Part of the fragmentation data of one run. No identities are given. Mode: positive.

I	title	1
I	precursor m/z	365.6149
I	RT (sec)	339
#Product m/z;Abund
359.947;100
129.101;80
360.281;35
294.892;34
257.198;29
353.940;21
295.226;18
354.273;16
289.216;11
97.100;11
363.948;10
298.273;8
359.273;8
95.084;8
109.099;7
358.942;7
142.086;6
280.264;6
121.100;6
240.172;5
321.245;5
303.888;5

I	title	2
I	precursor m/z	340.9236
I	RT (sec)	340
#Product m/z;Abund
140.143;100
229.155;64
225.160;33
211.108;28
197.165;18
340.929;9
243.133;7
132.102;6
226.163;6
144.044;6
141.102;6
129.101;5
183.151;5
116.070;5
230.159;5
141.146;5

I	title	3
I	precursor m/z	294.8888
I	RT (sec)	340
#Product m/z;Abund
116.070;100
156.101;23
130.064;16
144.100;10
129.102;9
120.080;7
294.893;7
146.025;4

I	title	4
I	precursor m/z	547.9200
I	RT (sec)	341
#Product m/z;Abund
547.923;100
116.070;20
540.911;20
129.101;14
213.123;13
541.416;10
266.149;8
360.947;7
385.295;7
257.197;6
541.916;5
390.215;5
434.242;5
277.117;5
378.284;4
538.916;4
184.074;4
132.100;3
120.079;3
544.217;3
361.283;3
546.294;3

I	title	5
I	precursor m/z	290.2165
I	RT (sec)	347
#Product m/z;Abund
178.087;100
128.106;80
132.101;32
147.111;16
156.101;15
129.103;14
211.145;13
132.079;12
130.086;11
144.102;9
179.089;9
116.069;8
118.064;7
269.101;7
144.044;7
171.148;6
180.092;6
257.195;5
115.086;5
130.105;5
120.079;5
157.105;5

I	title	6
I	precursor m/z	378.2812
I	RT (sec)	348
#Product m/z;Abund
276.710;100
326.244;75
220.168;73
333.252;54
202.191;38
277.211;36
142.085;35
196.134;24
213.160;20
116.070;19
120.080;19
333.753;18
114.090;17
327.247;16
150.129;16
233.164;12
185.165;11
255.170;6
227.175;6
334.254;5
221.171;5
203.195;5

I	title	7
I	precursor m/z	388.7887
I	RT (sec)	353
#Product m/z;Abund
275.139;100
188.143;71
273.160;44
245.164;38
142.086;37
309.178;30
116.069;29
114.091;27
132.080;23
129.101;20
364.947;16
229.098;14
312.228;14
171.149;13
326.244;12
149.022;12
385.291;10
189.147;10
276.140;10
384.952;10
184.075;10
130.064;8

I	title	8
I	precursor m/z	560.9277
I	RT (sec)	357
#Product m/z;Abund
560.931;100
553.923;16
116.070;13
554.426;12
289.122;10
312.192;10
129.101;9
451.289;8
425.311;7
554.927;6
197.127;5
385.294;5
213.123;5
369.955;5
255.171;4
352.222;4
388.191;3
257.197;3
552.426;3
385.792;3
324.289;3
374.288;3

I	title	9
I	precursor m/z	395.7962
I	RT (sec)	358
#Product m/z;Abund
142.085;100
114.090;74
326.244;58
369.952;36
213.159;35
185.164;33
129.101;27
370.289;24
357.297;19
378.285;19
340.259;18
255.170;16
374.290;14
227.176;11
378.786;11
292.237;11
327.247;10
385.292;10
244.213;10
198.149;9
100.111;8
363.949;7

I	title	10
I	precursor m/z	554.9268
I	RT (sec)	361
#Product m/z;Abund
554.931;100
129.101;12
385.293;5
257.197;4
116.069;3
545.418;3
545.920;2
544.918;2
378.282;2
547.923;2
312.288;2
546.421;2
370.288;1
385.795;1
548.425;1
551.290;1
213.124;1
546.923;1
324.288;1
286.142;1
369.950;1
370.960;1

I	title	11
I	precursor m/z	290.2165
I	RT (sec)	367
#Product m/z;Abund
144.044;100
129.102;38
145.047;13
257.197;10
280.220;8
290.221;8
146.027;6
275.208;5
286.225;5
266.203;5
101.106;5
130.086;5
115.085;5
97.100;4
147.113;4

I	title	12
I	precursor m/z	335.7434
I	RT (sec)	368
#Product m/z;Abund
171.149;100
260.197;88
147.112;75
185.165;58
213.160;54
129.101;51
130.085;39
199.144;35
130.064;10
327.917;10
312.228;10
242.186;10
214.164;8
261.199;7
186.168;7
172.152;7
101.105;7
130.102;6
275.208;5
148.115;5
257.199;4

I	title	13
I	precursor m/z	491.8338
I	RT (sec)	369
#Product m/z;Abund
491.837;100
185.129;40
116.070;36
129.102;30
275.209;28
351.202;22
373.166;22
345.171;20
214.098;19
159.091;16
147.113;14
484.371;14
275.171;13
284.197;12
356.138;12
374.169;11
388.258;11
355.270;11
487.325;11
483.877;10
379.196;10
428.834;9

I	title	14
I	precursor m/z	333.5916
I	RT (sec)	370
#Product m/z;Abund
171.150;100
260.196;94
199.144;84
129.101;77
147.112;71
213.160;51
185.164;34
331.919;30
327.920;25
130.085;25
323.916;22
328.257;20
242.186;16
312.231;16
130.065;15
317.913;15
275.206;12
261.200;12
324.250;11
327.245;10
130.106;10
321.738;10

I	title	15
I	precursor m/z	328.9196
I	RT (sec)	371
#Product m/z;Abund
328.923;100
323.247;79
129.101;32
317.245;27
323.917;20
275.208;16
322.918;13
314.729;11
147.112;11
115.085;9
130.085;9
317.911;9
247.849;8
243.183;7
257.197;7
324.249;6
195.148;5
327.246;5
268.165;5
312.290;4
258.182;4
97.099;4

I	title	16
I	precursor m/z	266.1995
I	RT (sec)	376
#Product m/z;Abund
129.102;100
105.069;16
130.085;15
109.100;13
115.085;11
147.112;10
191.118;10
107.085;8
139.086;8
112.074;6
209.128;6
208.145;6
226.154;5
130.105;5
97.076;5
243.181;4
111.091;4
95.047;4
95.083;4

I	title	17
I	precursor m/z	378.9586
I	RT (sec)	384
#Product m/z;Abund
374.960;100
375.296;68
378.962;55
129.101;32
368.957;19
369.292;17
375.964;13
373.293;10
294.892;8
372.957;8
376.780;8
257.197;7
370.289;6
369.957;6
115.086;5
97.100;5
295.227;5
95.085;4
185.164;4
374.288;4
376.298;4
130.104;4

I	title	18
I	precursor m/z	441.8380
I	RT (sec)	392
#Product m/z;Abund
441.841;100
326.243;51
129.101;19
432.836;11
213.160;10
235.180;9
433.336;7
257.197;6
185.165;5
275.208;5
324.289;5
130.086;4
297.135;4
322.745;4
385.292;3
173.128;3
147.113;3
403.303;3
433.838;3
116.069;3
201.123;2
434.833;2

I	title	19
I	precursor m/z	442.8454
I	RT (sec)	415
#Product m/z;Abund
442.848;100
129.102;62
275.208;29
243.182;21
432.836;18
433.844;16
147.112;12
257.197;10
130.086;10
434.344;9
433.334;8
338.306;7
130.104;5
101.106;5
276.212;5
315.736;4
226.154;4
316.239;4
434.845;3
389.287;3
326.306;3
258.182;3

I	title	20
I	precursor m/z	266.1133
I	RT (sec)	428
#Product m/z;Abund
191.086;100
115.053;72
129.102;42
105.032;42
202.078;36
247.076;33
193.100;29
231.082;23
203.084;23
192.090;22
165.070;18
178.077;18
120.081;16
221.097;15
100.074;14
130.065;12
191.122;12
193.135;11
110.070;11
95.084;10
134.954;9
204.088;9

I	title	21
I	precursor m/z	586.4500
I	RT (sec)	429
#Product m/z;Abund
586.453;100
129.101;63
275.208;61
116.070;20
284.255;19
314.169;15
276.209;14
584.358;13
147.111;12
258.180;12
458.355;11
130.086;10
245.183;10
195.148;9
257.194;9
229.099;9
312.256;8
128.068;8
212.177;8
215.103;8
306.225;8
131.048;7

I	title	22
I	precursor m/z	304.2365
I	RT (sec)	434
#Product m/z;Abund
129.102;100
257.195;18
130.086;18
136.974;17
134.955;16
241.040;16
286.199;15
135.044;14
174.056;13
101.106;13
150.131;12
130.106;12
191.177;11
304.237;11
148.075;11
144.079;10
298.227;9
128.069;9
286.700;9
147.112;9
275.211;9
292.714;8

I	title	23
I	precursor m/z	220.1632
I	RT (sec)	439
#Product m/z;Abund
105.068;100
114.090;95
191.086;89
150.127;76
192.092;60
129.102;53
115.053;49
132.044;49
105.031;42
136.112;40
122.094;38
100.076;36
162.946;34
185.166;34
134.954;33
123.100;31
119.045;30
118.039;29
106.039;28
202.082;28
128.070;26
139.058;25

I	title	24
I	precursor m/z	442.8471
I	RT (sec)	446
#Product m/z;Abund
389.305;100
371.295;66
129.101;58
95.084;40
173.129;29
135.116;28
147.113;26
390.309;25
275.205;25
121.101;25
326.245;24
109.100;23
114.090;22
196.134;22
107.084;21
406.699;19
185.165;19
353.282;17
407.318;17
130.064;17
97.100;17
442.850;15

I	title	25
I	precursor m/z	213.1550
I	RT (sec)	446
#Product m/z;Abund
98.059;100
211.143;53
114.090;40
154.071;37
138.127;31
115.052;30
169.077;23
193.079;19
137.070;16
166.086;16
155.153;15
211.087;14
167.061;13
116.061;12
123.974;12
153.066;12
140.049;11
170.080;11
183.151;10
191.086;9
142.127;9
138.995;9

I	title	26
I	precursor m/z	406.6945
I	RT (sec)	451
#Product m/z;Abund
406.695;100
129.102;79
358.125;63
404.127;43
326.243;32
397.693;29
120.080;28
277.713;28
405.131;28
221.171;26
378.280;26
379.967;26
314.132;25
121.100;24
275.139;24
144.044;23
328.141;23
384.300;22
370.959;21
130.049;20
403.316;20
401.332;19

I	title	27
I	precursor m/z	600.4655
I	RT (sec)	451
#Product m/z;Abund
600.470;100
275.208;62
596.415;33
147.112;23
597.416;21
258.182;20
129.101;19
472.375;16
298.273;14
276.212;10
195.149;10
116.070;8
130.085;7
326.244;7
583.445;6
260.195;5
582.455;5
212.176;5
285.192;5
598.431;4
130.063;4
561.950;4

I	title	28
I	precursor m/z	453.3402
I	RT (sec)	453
#Product m/z;Abund
100.111;100
340.259;65
196.134;43
227.175;33
210.149;32
147.111;30
453.342;30
129.101;26
199.181;19
185.164;16
213.160;14
341.265;12
130.085;11
114.089;10
211.152;10
197.136;8
142.087;7
282.241;7
186.168;6
340.291;6
101.112;5
326.246;5

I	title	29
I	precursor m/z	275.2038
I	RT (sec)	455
#Product m/z;Abund
129.102;100
105.069;68
214.217;60
144.043;42
197.128;35
222.125;29
151.000;29
115.083;25
195.150;21
118.924;20
226.170;18
236.134;18
145.063;16
133.948;15
166.992;15
194.990;15
107.009;15
124.955;15
131.089;15
132.077;15
198.133;15
107.085;14

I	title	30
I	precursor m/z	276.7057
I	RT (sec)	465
#Product m/z;Abund
220.088;100
192.093;32
235.111;19
197.129;17
129.102;16
205.101;14
114.091;9
203.087;8
274.145;8
150.130;7
115.086;6
144.080;6
160.077;5
122.094;5
185.164;5
204.093;5
202.082;4

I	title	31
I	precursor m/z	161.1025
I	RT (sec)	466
#Product m/z;Abund
144.079;100
143.073;69
117.069;38
117.056;35
115.053;25
145.082;23
105.070;20
108.067;20
144.066;20
128.048;19
105.003;17
117.945;16
95.049;16
142.035;15
127.971;14
130.066;14
142.068;14
96.972;13
122.082;13
102.928;12
104.992;12
127.052;12

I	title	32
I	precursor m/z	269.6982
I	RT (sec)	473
#Product m/z;Abund
248.107;100
175.062;62
220.112;55
266.118;53
115.054;37
249.111;28
203.085;27
117.068;19
230.095;17
193.102;16
231.079;14
221.114;13
104.048;12
174.056;10
194.105;10
185.166;10
103.054;10
120.078;9
202.078;9
105.032;9
143.048;8
267.121;8

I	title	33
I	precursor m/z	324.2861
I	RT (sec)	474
#Product m/z;Abund
185.165;100
100.075;49
114.090;39
213.159;31
186.168;9
129.101;7
128.068;7
197.137;5
249.088;5
144.041;5
152.948;4

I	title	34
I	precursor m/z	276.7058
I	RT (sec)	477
#Product m/z;Abund
150.129;100
220.088;67
185.165;56
213.160;56
114.091;37
192.094;29
196.134;28
205.101;18
103.052;15
142.085;13
258.182;12
131.048;11
181.102;11
182.116;10
130.085;8
220.168;8
191.086;7
203.083;7
202.076;6
235.113;6
120.081;6
197.132;6

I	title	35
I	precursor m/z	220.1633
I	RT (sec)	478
#Product m/z;Abund
191.086;100
105.032;99
105.069;95
181.103;82
103.053;75
114.091;74
155.067;65
149.023;64
189.110;60
115.053;58
178.132;56
186.171;56
162.949;49
192.093;47
176.996;40
116.052;38
162.207;38
118.064;36
124.074;36
143.047;36
209.010;36
131.911;35

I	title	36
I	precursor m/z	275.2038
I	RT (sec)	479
#Product m/z;Abund
114.090;100
150.130;76
185.165;71
103.053;57
213.159;43
166.079;33
197.129;33
196.132;24
165.071;23
181.100;22
129.102;20
104.055;18
138.126;18
253.031;18
179.088;15
105.033;14
182.118;14
193.057;14
131.048;13
142.086;12
186.169;12
220.086;12

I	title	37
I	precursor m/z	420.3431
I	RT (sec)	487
#Product m/z;Abund
389.328;100
149.023;81
411.340;78
389.828;55
126.090;54
130.063;47
95.085;42
374.813;39
129.102;31
144.046;23
352.305;22
123.115;22
121.099;21
103.052;20
200.138;20
109.100;20
138.090;19
109.063;18
380.812;16
243.178;15
150.026;15
308.736;15

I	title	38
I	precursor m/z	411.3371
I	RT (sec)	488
#Product m/z;Abund
130.064;100
129.100;53
326.243;37
161.106;21
116.067;19
284.215;19
144.081;18
243.740;18
233.101;17
109.099;16
131.069;16
171.079;16
210.150;16
270.246;15
294.176;15
308.145;14
102.089;14
251.177;14
291.197;14
332.676;14
270.109;13
296.732;13

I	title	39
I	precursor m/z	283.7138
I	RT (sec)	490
#Product m/z;Abund
220.088;100
100.110;53
192.093;40
157.138;26
228.232;24
221.091;22
203.085;16
235.112;14
213.160;13
129.103;13
185.164;9
199.182;8
204.093;8
114.090;8
205.101;7
191.084;7
227.175;6
142.085;6
244.199;6
196.133;5
101.115;5
115.053;5

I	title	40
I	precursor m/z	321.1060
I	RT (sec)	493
#Product m/z;Abund
275.207;100
258.181;86
129.101;52
95.084;41
130.085;33
147.112;28
212.176;23
109.100;21
102.090;19
230.187;16
195.150;15
213.162;14
114.090;14
152.945;13
276.209;13
162.973;12
134.978;12
123.115;10
259.190;10
133.101;9
260.196;9
112.074;9

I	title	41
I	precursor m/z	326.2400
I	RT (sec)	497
#Product m/z;Abund
185.163;100
152.946;93
114.090;81
134.977;64
129.103;49
175.034;45
131.117;44
170.959;40
213.161;38
116.967;36
131.047;34
150.127;28
103.054;28
118.984;26
105.031;25
199.161;25
95.083;25
121.044;25
174.053;25
209.095;25
141.019;24
185.975;24

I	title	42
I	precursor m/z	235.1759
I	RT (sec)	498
#Product m/z;Abund
105.069;100
129.104;36
152.084;28
101.058;26
128.942;26
130.085;26
109.074;22
117.071;19
118.935;19
168.079;19
102.950;18
123.006;17
222.102;17
195.036;16
95.058;16
145.021;16
168.962;15
95.015;14
210.125;14
145.917;14
202.081;14
119.013;13

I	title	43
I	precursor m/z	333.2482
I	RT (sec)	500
#Product m/z;Abund
326.243;100
220.167;94
129.101;38
276.712;35
213.161;33
171.150;28
179.964;25
95.084;25
150.128;25
199.145;23
185.164;22
100.095;18
152.946;18
327.252;17
260.199;16
295.202;16
177.163;15
144.044;14
147.114;14
262.153;14
279.236;14
277.207;14

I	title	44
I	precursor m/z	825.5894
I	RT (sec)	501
#Product m/z;Abund
326.244;100
439.327;45
552.411;21
327.247;17
196.133;15
213.159;13
440.332;11
665.495;7
553.413;7
185.165;5

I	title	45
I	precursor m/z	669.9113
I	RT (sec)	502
#Product m/z;Abund
326.243;100
439.328;36
213.160;21
196.133;20
329.184;16
253.154;14
327.246;13
552.410;12
187.109;11
185.166;10
370.232;9
440.332;9
384.250;7
227.176;7
182.117;7
469.298;7
142.085;7
267.173;6
342.236;5
159.092;5
271.163;5
330.182;5

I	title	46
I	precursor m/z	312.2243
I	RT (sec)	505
#Product m/z;Abund
136.973;100
159.047;27
254.246;25
120.001;23
152.944;17
165.997;17
170.957;17
209.127;17
310.096;17
103.006;16
234.901;16
130.085;16
133.099;16
140.997;15
233.161;15
248.141;15
122.985;15
221.093;15
236.245;15
291.184;15
95.084;14
152.961;14

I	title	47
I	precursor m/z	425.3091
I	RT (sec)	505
#Product m/z;Abund
140.071;100
129.102;90
114.090;86
196.135;54
235.179;48
171.149;43
326.244;37
199.142;34
258.201;33
142.093;32
105.070;31
122.093;30
213.158;27
236.152;26
124.075;24
144.045;24
163.034;23
269.701;23
126.115;22
280.060;22
98.106;22
148.981;22

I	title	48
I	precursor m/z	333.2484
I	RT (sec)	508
#Product m/z;Abund
220.167;100
326.243;99
276.709;47
150.129;43
114.091;43
317.073;41
142.086;39
213.160;38
196.134;30
185.164;24
327.247;22
277.210;17
227.174;7
295.203;7
171.149;7
129.101;7
164.127;7
214.161;6
206.170;6
220.132;6
328.251;5
333.250;5

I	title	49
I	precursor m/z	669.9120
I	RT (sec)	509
#Product m/z;Abund
370.233;100
469.302;90
329.182;77
187.108;35
342.238;31
356.217;31
442.266;29
129.102;29
470.305;26
582.385;26
656.396;19
253.155;18
371.236;17
326.245;16
214.144;14
256.166;14
330.185;13
563.348;12
328.224;11
271.165;11
258.146;11
669.915;9

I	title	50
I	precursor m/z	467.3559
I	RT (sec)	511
#Product m/z;Abund
147.113;100
130.085;67
129.101;50
298.273;45
401.699;23
340.258;23
246.180;18
144.043;17
100.111;17
467.353;16
115.055;16
95.084;14
450.989;13
193.103;13
186.167;12
326.278;11
249.090;11
326.248;10
332.182;9
130.997;9
280.261;9
311.048;9

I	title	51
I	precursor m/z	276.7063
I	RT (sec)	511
#Product m/z;Abund
220.088;100
192.093;43
203.086;27
205.103;25
197.128;25
129.102;19
150.127;15
235.111;14
213.157;12
114.089;11
115.086;8
191.084;7
196.132;7
273.261;7
185.164;6
142.048;6
173.080;6
149.134;6
194.991;6
105.031;5
116.106;5
253.122;5

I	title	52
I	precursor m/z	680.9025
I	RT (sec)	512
#Product m/z;Abund
370.234;100
469.302;68
343.197;60
680.905;43
342.238;30
356.217;29
201.124;28
371.237;26
129.101;26
470.303;24
253.154;23
187.108;22
214.144;20
456.283;19
582.385;16
271.165;15
329.183;14
256.166;12
570.357;12
574.343;11
344.203;10
670.418;10

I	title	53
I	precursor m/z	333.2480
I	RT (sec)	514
#Product m/z;Abund
220.168;100
326.244;66
317.073;43
150.129;36
114.090;36
276.710;34
213.158;29
142.086;28
196.133;26
327.250;22
277.210;14
185.166;14
188.071;11
164.125;10
171.150;9
239.029;8
260.197;8
175.033;7
318.071;7
159.091;6
290.225;6
205.099;6

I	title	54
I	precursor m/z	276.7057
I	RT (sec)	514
#Product m/z;Abund
220.089;100
192.093;36
205.101;32
203.086;20
235.112;17
197.128;10
129.101;10
105.067;6
219.078;6
221.093;6
204.094;6
114.091;5
196.932;5
273.168;5
123.003;4
198.134;4
155.058;4
185.165;4

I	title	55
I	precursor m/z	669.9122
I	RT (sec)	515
#Product m/z;Abund
469.302;100
370.233;97
326.243;82
329.181;81
356.219;52
187.108;42
442.266;37
342.238;31
582.384;26
253.154;24
439.326;23
656.394;23
470.304;22
371.236;21
483.318;20
129.102;19
327.247;19
563.347;19
213.159;16
258.143;16
214.144;16
563.850;14

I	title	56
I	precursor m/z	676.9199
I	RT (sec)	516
#Product m/z;Abund
384.249;100
329.182;84
483.317;83
267.171;68
370.233;54
187.107;45
285.181;41
442.266;34
356.255;34
253.154;32
484.319;32
271.166;25
570.358;24
326.243;21
385.253;20
596.402;20
676.924;19
143.117;17
656.397;17
342.238;16
330.186;15
298.176;14

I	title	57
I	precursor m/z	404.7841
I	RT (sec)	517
#Product m/z;Abund
236.152;100
326.242;82
358.216;81
100.112;79
126.054;74
388.272;70
340.260;70
292.694;63
344.744;61
144.066;58
227.175;55
150.129;50
142.084;49
349.236;48
340.762;40
344.245;38
379.777;38
129.100;37
322.238;36
185.162;33
341.260;33
287.699;32

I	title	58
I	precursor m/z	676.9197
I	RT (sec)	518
#Product m/z;Abund
384.249;100
483.317;93
370.233;89
329.182;87
326.243;79
267.169;55
187.108;50
253.154;47
484.320;42
285.181;42
596.398;31
442.267;29
356.254;27
342.238;27
676.924;25
371.235;24
439.327;23
271.167;22
143.116;21
330.183;21
298.177;19
385.250;17

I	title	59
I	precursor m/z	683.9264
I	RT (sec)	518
#Product m/z;Abund
302.149;100
388.166;97
159.091;87
285.123;73
317.149;44
574.244;40
360.170;35
116.070;27
373.165;26
384.249;24
546.249;21
483.316;20
257.129;19
661.312;19
267.170;15
285.182;14
503.229;14
201.124;13
370.233;13
345.171;13
340.258;12
343.197;12

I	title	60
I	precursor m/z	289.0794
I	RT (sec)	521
#Product m/z;Abund
115.053;100
105.068;88
116.057;57
106.035;43
143.048;40
211.144;40
204.088;34
279.068;28
100.112;27
188.995;27
95.085;25
179.083;24
194.105;24
166.079;23
174.007;23
105.032;23
244.090;21
144.054;20
129.101;19
178.079;19
184.173;19
265.108;19

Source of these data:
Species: Photorhabdus or Xenorhabdus
Mass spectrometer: impact
Preparation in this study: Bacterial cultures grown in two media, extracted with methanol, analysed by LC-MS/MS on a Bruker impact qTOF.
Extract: methanol
Material: bacterial culture extract
Method: Bruker impact qTOF LC-MS/MS
Study: PhotoXeno Thai screen
